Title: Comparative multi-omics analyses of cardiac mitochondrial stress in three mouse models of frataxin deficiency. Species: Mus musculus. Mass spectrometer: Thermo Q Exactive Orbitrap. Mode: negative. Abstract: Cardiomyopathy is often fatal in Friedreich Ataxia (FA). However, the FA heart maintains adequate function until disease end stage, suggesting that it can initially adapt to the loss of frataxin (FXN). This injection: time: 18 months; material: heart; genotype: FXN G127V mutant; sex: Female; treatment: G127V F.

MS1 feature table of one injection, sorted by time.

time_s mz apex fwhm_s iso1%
613 217.057 4.8e4 12 -
613 236.065 4.4e4 7 -
613 161.009 3.9e4 15 -
613 230.052 3.8e4 12 -
613 236.005 3.5e4 7 -
613 118.041 3.3e4 42 -
613 140.072 2.9e4 34 -
613 295.102 2.6e4 6 -
613 276.040 2.6e4 6 -
613 159.102 2.5e4 77 -
613 151.999 2.4e4 22 -
613 118.005 2.0e4 15 -
613 137.010 2.0e4 12 -
613 191.010 1.7e4 15 -
614 288.076 1.3e5 7 -
614 254.015 1.1e5 9 -
614 151.018 8.9e4 11 -
614 146.966 6.3e4 6 -
614 261.064 5.3e4 6 -
614 170.997 4.6e4 13 -
614 104.035 4.5e4 110 -
614 160.061 3.9e4 16 -
614 294.083 3.8e4 18 -
614 226.012 3.6e4 11 -
614 161.024 3.5e4 22 -
614 202.987 3.4e4 16 -
614 149.988 2.9e4 16 -
614 144.078 2.8e4 10 -
614 160.025 2.7e4 18 -
614 155.071 2.5e4 15 -
614 190.051 2.5e4 22 -
614 148.015 2.5e4 19 -
614 116.972 2.2e4 10 -
614 270.065 1.8e4 9 -
614 163.051 1.7e4 10 -
614 171.041 1.7e4 11 -
616 149.045 1.3e5 10 -
616 208.985 1.3e5 7 -
616 228.993 8.7e4 10 -
616 301.058 5.8e4 5 -
